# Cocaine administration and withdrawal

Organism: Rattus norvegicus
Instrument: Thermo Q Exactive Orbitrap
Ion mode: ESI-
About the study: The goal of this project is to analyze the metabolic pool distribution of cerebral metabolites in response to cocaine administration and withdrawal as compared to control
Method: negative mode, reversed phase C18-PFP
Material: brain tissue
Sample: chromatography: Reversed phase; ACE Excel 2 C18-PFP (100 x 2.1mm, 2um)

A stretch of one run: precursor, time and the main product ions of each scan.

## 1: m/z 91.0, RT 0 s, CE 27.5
[90.9, 100] / [59.0, 6] / [70.9, 5] / [89.0, 3]

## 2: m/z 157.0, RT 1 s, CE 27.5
[157.0, 100] / [113.0, 6] / [138.9, 6] / [138.1, 2] /
[114.1, 1] / [140.1, 1] / [99.0, 1] / [91.0, 1] /
[94.9, 1] / [128.0, 1]

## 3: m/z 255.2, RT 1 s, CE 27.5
[237.0, 100] / [255.2, 49] / [235.9, 37] / [211.2, 23] /
[232.9, 20] / [245.2, 17] / [237.8, 16] / [246.3, 9] /
[225.0, 5] / [238.9, 4] / [224.3, 4] / [212.5, 4] /
[232.1, 3] / [140.3, 3] / [193.0, 3] / [169.0, 2] /
[194.9, 2] / [139.3, 2] / [198.8, 2]

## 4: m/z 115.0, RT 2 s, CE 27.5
[115.0, 100] / [71.1, 2] / [97.0, 1] / [59.0, 1]

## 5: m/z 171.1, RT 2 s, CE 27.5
[171.0, 100] / [127.0, 31] / [153.0, 30] / [126.1, 13] /
[125.1, 8] / [97.1, 4] / [140.3, 3] / [73.0, 3] /
[139.2, 2] / [59.0, 2] / [108.1, 2] / [154.1, 2] /
[128.1, 1] / [99.0, 1] / [142.3, 1] / [85.0, 1] /
[113.1, 1] / [143.9, 1] / [101.9, 1]

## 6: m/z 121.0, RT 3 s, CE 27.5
[121.0, 100] / [77.0, 6] / [74.9, 1]

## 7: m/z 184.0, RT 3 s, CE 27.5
[139.1, 100] / [165.0, 69] / [108.9, 56] / [112.7, 20] /
[89.0, 19] / [140.1, 19] / [101.0, 16] / [155.2, 14] /
[68.9, 14] / [125.1, 12] / [92.9, 12] / [156.3, 10] /
[141.1, 9] / [122.8, 9] / [57.0, 7] / [134.8, 7] /
[109.9, 6] / [168.0, 6] / [111.1, 6] / [153.1, 5] /
[127.0, 5] / [165.8, 4]

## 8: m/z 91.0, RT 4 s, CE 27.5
[90.9, 100] / [70.9, 7] / [59.0, 3] / [88.9, 2]

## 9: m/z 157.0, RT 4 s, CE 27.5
[157.0, 100] / [113.1, 7] / [138.6, 5] / [139.2, 2] /
[128.9, 2] / [98.9, 1] / [98.0, 1] / [127.0, 1] /
[111.1, 1] / [59.0, 1] / [91.9, 1] / [97.1, 1]

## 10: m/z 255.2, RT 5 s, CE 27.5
[236.9, 100] / [255.2, 32] / [193.0, 9] / [211.4, 8] /
[245.0, 6] / [251.0, 5] / [210.7, 5] / [126.9, 4] /
[226.9, 4] / [238.1, 3] / [206.0, 2]

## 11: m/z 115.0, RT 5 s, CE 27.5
[115.0, 100] / [96.9, 2]

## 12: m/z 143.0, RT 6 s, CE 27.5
[143.1, 100] / [125.0, 7] / [99.0, 4] / [115.0, 1] /
[70.9, 1] / [114.0, 1]

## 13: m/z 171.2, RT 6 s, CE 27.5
[171.1, 100] / [127.0, 42] / [153.0, 21] / [125.1, 9] /
[128.0, 4] / [111.3, 3] / [154.1, 2] / [113.1, 2] /
[125.9, 2] / [99.1, 1] / [152.0, 1] / [72.8, 1] /
[83.1, 1] / [109.1, 1]

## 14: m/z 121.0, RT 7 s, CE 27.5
[121.0, 100] / [77.0, 3]

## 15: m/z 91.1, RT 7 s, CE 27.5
[90.9, 100] / [70.9, 8] / [58.9, 7] / [88.9, 6]

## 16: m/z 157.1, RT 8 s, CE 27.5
[157.0, 100] / [113.0, 11] / [138.9, 7] / [111.1, 1] /
[100.8, 1] / [98.9, 1] / [140.7, 1] / [125.0, 1] /
[121.0, 1] / [112.0, 1]

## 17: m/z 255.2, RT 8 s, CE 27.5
[236.9, 100] / [236.1, 39] / [210.9, 35] / [255.1, 31] /
[233.6, 14] / [148.2, 13] / [94.9, 11] / [206.8, 6] /
[210.1, 5] / [230.9, 5] / [237.9, 5] / [162.0, 4] /
[180.0, 4] / [193.3, 4] / [143.0, 3] / [184.1, 3] /
[214.3, 2] / [169.0, 2] / [208.0, 2]

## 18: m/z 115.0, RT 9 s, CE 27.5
[115.0, 100] / [71.0, 2] / [97.1, 1] / [59.0, 1]

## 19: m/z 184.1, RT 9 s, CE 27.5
[139.0, 100] / [88.9, 72] / [165.0, 59] / [141.1, 39] /
[140.0, 26] / [109.0, 25] / [101.0, 23] / [125.1, 22] /
[155.0, 21] / [166.1, 19] / [167.2, 17] / [93.0, 16] /
[107.2, 12] / [69.0, 11] / [155.9, 10] / [96.9, 8] /
[119.3, 8] / [122.1, 8] / [111.1, 7] / [157.2, 7] /
[72.9, 6] / [153.4, 5]

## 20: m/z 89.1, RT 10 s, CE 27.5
[88.9, 100] / [88.1, 8]

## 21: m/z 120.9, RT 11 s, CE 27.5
[121.0, 100] / [77.1, 2] / [93.1, 1]

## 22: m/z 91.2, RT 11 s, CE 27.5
[91.0, 100] / [59.0, 8] / [71.0, 8] / [88.9, 3]

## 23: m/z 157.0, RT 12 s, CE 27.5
[157.1, 100] / [113.0, 6] / [139.1, 5] / [94.9, 2] /
[129.0, 1] / [115.1, 1] / [127.8, 1]

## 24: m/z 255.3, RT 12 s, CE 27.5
[236.9, 100] / [255.2, 37] / [236.3, 31] / [246.5, 16] /
[187.1, 11] / [245.4, 10] / [238.2, 7] / [233.0, 7] /
[210.2, 6] / [211.0, 4] / [163.1, 4] / [183.2, 3] /
[225.2, 3] / [241.0, 3] / [181.0, 3] / [167.0, 3] /
[193.0, 3] / [116.0, 2] / [222.9, 2] / [211.9, 2]

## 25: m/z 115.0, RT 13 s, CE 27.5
[114.9, 100] / [71.1, 1] / [59.1, 1]

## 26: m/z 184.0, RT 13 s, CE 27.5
[139.0, 100] / [165.1, 70] / [109.0, 34] / [141.1, 31] /
[89.0, 26] / [101.2, 18] / [113.1, 15] / [140.0, 15] /
[122.9, 11] / [137.2, 9] / [166.0, 8] / [125.0, 8] /
[56.9, 7] / [69.1, 6] / [152.9, 6] / [92.9, 6] /
[121.0, 5] / [72.8, 5] / [93.9, 5] / [184.0, 4] /
[91.8, 4] / [63.9, 4]

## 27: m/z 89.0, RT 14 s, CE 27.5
[89.0, 100] / [88.1, 15]

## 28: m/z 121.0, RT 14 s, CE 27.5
[120.9, 100] / [77.0, 5]

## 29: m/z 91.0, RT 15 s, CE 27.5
[90.9, 100] / [70.9, 8] / [58.9, 4] / [88.8, 3]

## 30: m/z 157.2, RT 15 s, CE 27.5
[157.0, 100] / [112.9, 9] / [138.9, 6] / [111.9, 3] /
[100.7, 1] / [129.1, 1] / [95.0, 1] / [127.2, 1] /
[111.0, 1] / [99.1, 1] / [85.1, 1] / [115.0, 1]
